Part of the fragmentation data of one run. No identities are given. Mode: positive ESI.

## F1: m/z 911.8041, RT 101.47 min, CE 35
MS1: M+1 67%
679.700 100 / 691.693 76 / 680.712 61 / 692.737 46 / 625.533 22 / 373.347 13 / 626.560 11 / 439.516 6 / 653.715 5 / 391.241 4

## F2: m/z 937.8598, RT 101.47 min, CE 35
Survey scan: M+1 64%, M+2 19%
417.208 100 / 431.085 35 / 685.741 17 / 919.589 16 / 669.545 8 / 449.213 8 / 683.976 7 / 435.274 7 / 458.214 5 / 684.797 4

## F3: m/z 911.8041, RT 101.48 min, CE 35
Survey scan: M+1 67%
680.826 100 / 692.736 75 / 681.935 38 / 693.720 36 / 679.794 33 / 691.687 20 / 626.627 20 / 625.844 10 / 373.309 8 / 654.856 6

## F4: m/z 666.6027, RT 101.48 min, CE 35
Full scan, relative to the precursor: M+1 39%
648.606 100 / 582.188 17 / 336.236 10 / 308.322 8 / 384.407 5 / 596.443 4 / 620.595 4 / 414.301 3

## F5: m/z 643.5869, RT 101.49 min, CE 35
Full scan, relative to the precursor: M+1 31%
625.562 100 / 463.263 44 / 626.614 31 / 624.716 23 / 558.456 23 / 530.432 22 / 485.366 20 / 391.195 19 / 542.623 15 / 506.846 12

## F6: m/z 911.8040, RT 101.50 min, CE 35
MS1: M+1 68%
680.719 100 / 692.650 86 / 693.754 45 / 681.707 44 / 679.714 37 / 691.660 25 / 626.616 18 / 374.392 9 / 373.207 9 / 627.676 8

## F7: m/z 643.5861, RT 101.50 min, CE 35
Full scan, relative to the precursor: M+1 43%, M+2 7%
625.637 100 / 624.995 34 / 626.665 28 / 463.304 21 / 607.422 15 / 293.205 14 / 356.429 12 / 529.175 11 / 451.374 11 / 614.386 11

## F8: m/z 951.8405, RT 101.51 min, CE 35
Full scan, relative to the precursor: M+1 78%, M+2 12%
935.897 100 / 431.155 16 / 701.564 10 / 933.712 10 / 626.581 8 / 697.721 6 / 625.522 5 / 449.078 3

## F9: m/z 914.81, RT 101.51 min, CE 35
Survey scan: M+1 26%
681.761 100 / 693.703 76 / 692.720 38 / 680.741 36 / 694.653 29 / 682.791 23 / 627.488 20 / 626.459 10 / 373.244 10 / 679.911 8

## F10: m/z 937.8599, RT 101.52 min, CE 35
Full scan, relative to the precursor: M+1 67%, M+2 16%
418.152 100 / 707.679 86 / 635.607 83 / 417.173 61 / 687.610 50 / 719.684 47 / 653.509 47 / 432.173 46 / 419.306 38 / 686.682 32

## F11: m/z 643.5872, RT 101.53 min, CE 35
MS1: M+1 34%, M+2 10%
625.421 100 / 530.304 87 / 558.923 80 / 463.553 60 / 542.483 52 / 327.223 44 / 446.049 37 / 569.846 33 / 437.516 32 / 418.876 29

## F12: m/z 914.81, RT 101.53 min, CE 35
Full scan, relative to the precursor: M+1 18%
681.758 100 / 693.741 66 / 692.934 52 / 680.870 45 / 694.619 35 / 682.755 27 / 680.003 17 / 627.476 14 / 626.506 10 / 374.341 9

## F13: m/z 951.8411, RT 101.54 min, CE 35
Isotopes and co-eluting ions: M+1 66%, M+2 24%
935.898 100 / 431.163 15 / 626.336 11 / 701.576 11 / 697.637 11 / 934.951 8 / 627.493 4 / 876.451 3

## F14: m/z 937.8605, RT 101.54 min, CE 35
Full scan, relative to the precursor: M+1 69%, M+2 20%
418.239 100 / 707.762 89 / 417.138 71 / 431.081 50 / 432.044 42 / 719.711 40 / 419.208 39 / 635.547 26 / 921.732 22 / 653.624 17

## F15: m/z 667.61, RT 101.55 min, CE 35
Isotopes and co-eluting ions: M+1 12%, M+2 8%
649.638 100 / 648.711 68 / 582.375 58 / 382.419 13 / 511.300 10 / 308.336 9 / 596.385 8 / 583.386 8 / 389.301 8 / 410.183 7

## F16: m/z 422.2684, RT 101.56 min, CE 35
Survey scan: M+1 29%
309.242 100 / 337.289 94 / 366.261 81 / 300.251 64 / 338.263 50 / 274.283 50 / 286.341 41 / 340.244 39 / 354.297 21 / 352.252 13

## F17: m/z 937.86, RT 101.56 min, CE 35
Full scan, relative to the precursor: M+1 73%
707.679 100 / 418.070 92 / 417.043 73 / 686.609 54 / 432.112 52 / 653.421 49 / 419.302 47 / 921.821 37 / 635.583 34 / 687.743 33

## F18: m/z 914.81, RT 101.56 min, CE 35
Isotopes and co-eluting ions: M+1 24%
681.688 100 / 693.712 80 / 682.838 51 / 680.835 36 / 692.696 29 / 694.655 28 / 627.595 21 / 626.385 12 / 679.881 10 / 440.540 10

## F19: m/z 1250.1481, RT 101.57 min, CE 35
981.375 100 / 995.709 97 / 998.673 97 / 1231.632 77 / 937.936 69 / 921.844 66 / 577.859 65 / 997.629 64 / 1233.895 61 / 589.175 54

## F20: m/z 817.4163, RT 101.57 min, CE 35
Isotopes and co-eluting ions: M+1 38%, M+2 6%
799.555 100 / 798.899 12 / 755.522 6 / 773.472 5 / 781.450 4

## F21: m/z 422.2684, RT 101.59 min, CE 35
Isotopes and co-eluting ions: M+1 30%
337.212 100 / 366.347 91 / 309.230 87 / 338.272 60 / 300.193 55 / 274.296 49 / 354.354 32 / 340.374 30 / 352.267 24 / 286.152 21

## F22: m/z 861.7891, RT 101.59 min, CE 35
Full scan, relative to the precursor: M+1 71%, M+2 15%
373.170 100 / 843.331 60 / 625.395 54 / 391.306 23 / 698.497 21 / 371.422 18 / 499.230 16 / 680.254 15 / 665.896 14 / 846.347 9

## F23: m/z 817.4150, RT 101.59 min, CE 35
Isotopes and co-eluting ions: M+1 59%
799.399 100 / 755.533 5 / 781.461 4

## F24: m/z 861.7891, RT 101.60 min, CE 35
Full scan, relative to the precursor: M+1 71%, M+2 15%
373.284 100 / 625.487 63 / 626.572 22 / 642.336 17 / 390.841 16 / 640.764 15 / 844.669 15 / 374.237 14 / 845.594 12 / 609.684 11

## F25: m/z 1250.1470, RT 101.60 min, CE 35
995.663 100 / 1233.899 76 / 1231.982 42 / 1231.328 41 / 981.605 28 / 987.589 28 / 743.509 22 / 764.741 21 / 927.255 18 / 594.494 18

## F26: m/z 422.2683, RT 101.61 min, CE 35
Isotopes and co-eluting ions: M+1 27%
366.283 100 / 309.300 97 / 337.156 95 / 338.282 74 / 300.313 67 / 274.247 48 / 340.365 33 / 354.416 26 / 286.164 25 / 352.291 25

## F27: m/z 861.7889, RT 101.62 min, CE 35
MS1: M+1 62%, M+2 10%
373.397 100 / 843.593 62 / 390.834 37 / 625.533 28 / 371.220 25 / 643.013 20 / 829.494 17 / 703.500 10 / 420.512 9 / 412.002 9

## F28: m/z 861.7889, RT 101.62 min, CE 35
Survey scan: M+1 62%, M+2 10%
373.309 100 / 626.568 52 / 625.541 28 / 643.048 22 / 800.360 13 / 374.247 11 / 390.662 10 / 708.666 9 / 844.608 9 / 666.561 9

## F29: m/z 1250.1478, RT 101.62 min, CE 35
1233.936 100 / 995.763 56 / 981.619 33 / 743.510 15 / 1013.623 5 / 729.592 4

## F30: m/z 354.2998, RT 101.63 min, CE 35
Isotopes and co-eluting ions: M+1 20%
265.286 100 / 247.180 75 / 336.314 65 / 308.280 56 / 177.131 9 / 135.094 7 / 270.221 7 / 165.178 6 / 313.284 6 / 335.232 5

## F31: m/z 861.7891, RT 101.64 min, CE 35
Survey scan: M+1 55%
373.248 100 / 843.434 61 / 625.581 34 / 389.090 28 / 390.920 20 / 643.093 16 / 665.361 15 / 788.555 13 / 681.427 12 / 591.725 11

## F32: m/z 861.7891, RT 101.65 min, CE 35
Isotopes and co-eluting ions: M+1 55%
373.270 100 / 625.661 98 / 644.506 47 / 374.255 26 / 626.491 23 / 843.927 22 / 609.710 19 / 844.609 16 / 447.998 12 / 627.717 11

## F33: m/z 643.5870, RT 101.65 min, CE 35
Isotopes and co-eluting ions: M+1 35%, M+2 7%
626.402 100 / 570.472 39 / 464.459 34 / 627.345 30 / 531.310 29 / 568.058 20 / 530.227 18 / 559.679 17 / 543.174 17 / 595.435 16

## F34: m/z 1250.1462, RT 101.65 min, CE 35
1233.969 100 / 982.013 85 / 1203.924 33 / 743.769 31 / 1052.908 26 / 995.520 24 / 601.763 23 / 999.855 22 / 519.442 21 / 1221.738 18

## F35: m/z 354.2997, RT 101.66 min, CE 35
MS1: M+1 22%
265.264 100 / 247.196 83 / 336.318 72 / 308.385 48 / 313.173 16 / 191.154 6 / 121.067 6 / 337.367 6 / 149.015 6 / 330.991 5

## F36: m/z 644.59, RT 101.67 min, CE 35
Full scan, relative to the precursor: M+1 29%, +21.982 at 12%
626.617 100 / 571.171 36 / 556.390 28 / 402.496 26 / 464.370 26 / 403.486 25 / 599.595 25 / 523.306 24 / 460.367 23 / 627.477 21

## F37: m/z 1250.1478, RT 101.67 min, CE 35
1233.923 100 / 995.795 62 / 981.784 37 / 743.468 16 / 1013.357 9 / 1233.278 6 / 729.474 5 / 981.148 4 / 995.136 3 / 999.414 3

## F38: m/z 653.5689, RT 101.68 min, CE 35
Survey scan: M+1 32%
635.561 100 / 383.350 67 / 568.295 45 / 401.300 38 / 389.294 24 / 599.414 20 / 634.860 18 / 439.390 15 / 323.292 15 / 369.104 13

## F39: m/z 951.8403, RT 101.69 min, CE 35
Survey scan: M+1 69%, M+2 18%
936.755 100 / 698.635 13 / 431.104 11 / 432.027 9 / 676.653 5 / 697.593 4 / 701.707 4 / 447.285 3

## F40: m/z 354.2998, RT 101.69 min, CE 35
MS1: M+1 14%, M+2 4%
336.322 100 / 265.331 92 / 247.171 92 / 308.385 46 / 337.393 36 / 313.234 23 / 267.126 20 / 135.059 13 / 280.095 12 / 148.977 9

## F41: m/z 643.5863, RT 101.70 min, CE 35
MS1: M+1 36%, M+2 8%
627.462 100 / 626.596 97 / 531.315 41 / 372.979 34 / 475.384 31 / 381.460 29 / 357.157 27 / 609.479 24 / 333.402 23 / 545.337 22

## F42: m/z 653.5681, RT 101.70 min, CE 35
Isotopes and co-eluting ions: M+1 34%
635.469 100 / 383.294 79 / 401.300 29 / 389.278 28 / 599.427 28 / 355.381 21 / 439.513 16 / 443.442 16 / 582.370 15 / 369.446 14

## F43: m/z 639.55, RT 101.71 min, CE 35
621.407 100 / 389.227 46 / 611.513 36 / 406.945 25 / 371.343 20 / 369.244 15 / 387.273 10 / 554.466 6 / 563.343 5 / 589.597 5

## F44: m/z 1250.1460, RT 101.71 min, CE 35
1234.069 100 / 995.704 93 / 981.675 35 / 743.514 15 / 1233.409 14 / 1013.477 11 / 1000.211 3 / 729.470 3

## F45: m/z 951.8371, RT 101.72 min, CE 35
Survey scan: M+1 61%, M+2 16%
936.821 100 / 935.771 24 / 701.586 7 / 702.586 6 / 431.136 6 / 699.503 6 / 831.301 5 / 698.635 5 / 934.648 5 / 867.531 4

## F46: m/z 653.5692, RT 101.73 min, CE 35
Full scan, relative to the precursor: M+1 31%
635.531 100 / 383.313 43 / 401.295 41 / 389.052 20 / 568.172 16 / 443.414 15 / 355.223 15 / 323.272 14 / 369.199 13 / 406.906 11

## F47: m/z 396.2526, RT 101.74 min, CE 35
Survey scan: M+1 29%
313.290 100 / 283.268 87 / 311.188 79 / 134.962 49 / 274.259 33 / 187.114 23 / 175.088 22 / 263.261 18 / 161.073 17 / 200.996 17

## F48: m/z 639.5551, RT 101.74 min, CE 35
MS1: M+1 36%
621.505 100 / 389.206 35 / 611.666 27 / 407.000 16 / 387.362 11 / 371.363 11 / 373.366 10 / 622.438 7 / 369.068 6 / 579.299 6

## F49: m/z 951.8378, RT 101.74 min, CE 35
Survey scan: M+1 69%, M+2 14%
936.923 100 / 935.916 52 / 934.817 17 / 698.515 10 / 431.103 10 / 701.547 8 / 432.220 8 / 831.223 5 / 867.320 5 / 702.608 5

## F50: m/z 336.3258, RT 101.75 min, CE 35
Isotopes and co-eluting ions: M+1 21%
319.358 100 / 301.341 41 / 254.306 7 / 266.257 4

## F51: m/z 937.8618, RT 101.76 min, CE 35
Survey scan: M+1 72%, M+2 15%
417.205 100 / 431.099 41 / 686.718 23 / 418.317 18 / 683.196 17 / 548.370 14 / 433.308 12 / 775.153 11 / 921.113 10 / 889.536 10

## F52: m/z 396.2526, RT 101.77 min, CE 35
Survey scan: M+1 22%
313.325 100 / 311.192 78 / 283.275 73 / 274.254 33 / 134.987 25 / 187.181 15 / 293.281 14 / 171.143 12 / 213.185 12 / 174.999 11

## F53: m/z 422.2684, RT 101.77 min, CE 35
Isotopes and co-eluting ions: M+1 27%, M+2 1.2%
274.245 100 / 366.294 37 / 275.258 34 / 309.193 30 / 337.243 29 / 367.287 24 / 338.215 19 / 310.328 17 / 298.228 16 / 352.414 10

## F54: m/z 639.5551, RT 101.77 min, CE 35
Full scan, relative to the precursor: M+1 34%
621.411 100 / 611.523 48 / 579.353 44 / 389.321 44 / 371.272 29 / 407.087 23 / 369.324 22 / 580.586 9 / 566.415 9 / 593.439 9

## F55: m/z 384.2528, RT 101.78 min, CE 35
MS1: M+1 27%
299.180 100 / 338.268 88 / 366.327 75 / 135.019 55 / 297.279 54 / 283.255 46 / 301.298 39 / 262.275 34 / 175.030 34 / 161.033 19

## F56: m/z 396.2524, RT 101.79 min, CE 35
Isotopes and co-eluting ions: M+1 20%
313.235 100 / 283.295 63 / 311.127 54 / 135.032 33 / 293.181 18 / 161.072 18 / 187.065 13 / 378.291 13 / 174.922 13 / 217.189 12

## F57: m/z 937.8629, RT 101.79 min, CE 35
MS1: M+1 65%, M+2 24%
417.157 100 / 431.157 50 / 418.261 33 / 920.524 26 / 685.534 21 / 625.639 19 / 686.757 19 / 435.188 17 / 626.619 12 / 458.195 11

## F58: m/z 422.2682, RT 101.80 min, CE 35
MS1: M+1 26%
274.236 100 / 366.286 38 / 275.303 36 / 309.177 32 / 337.161 24 / 298.166 19 / 367.301 18 / 338.247 15 / 310.359 12 / 286.122 9

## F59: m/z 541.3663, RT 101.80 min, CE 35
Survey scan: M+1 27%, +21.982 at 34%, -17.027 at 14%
523.383 100 / 411.411 89 / 509.262 14 / 505.484 8 / 453.247 6 / 510.459 6 / 289.081 5 / 279.256 5 / 481.496 5 / 327.185 4

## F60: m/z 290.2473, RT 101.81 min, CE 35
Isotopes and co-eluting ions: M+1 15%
111.881 100 / 205.012 26 / 140.032 19 / 187.201 15 / 177.146 13 / 120.994 10 / 85.918 9 / 163.107 7 / 206.113 5 / 145.001 4

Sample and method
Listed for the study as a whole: food metagenome, blank sample
Acquired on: LTQ-FT (Thermo Fisher Scientific)
Sample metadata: organism: food metagenome; food: Pork sausage Vienna
Study: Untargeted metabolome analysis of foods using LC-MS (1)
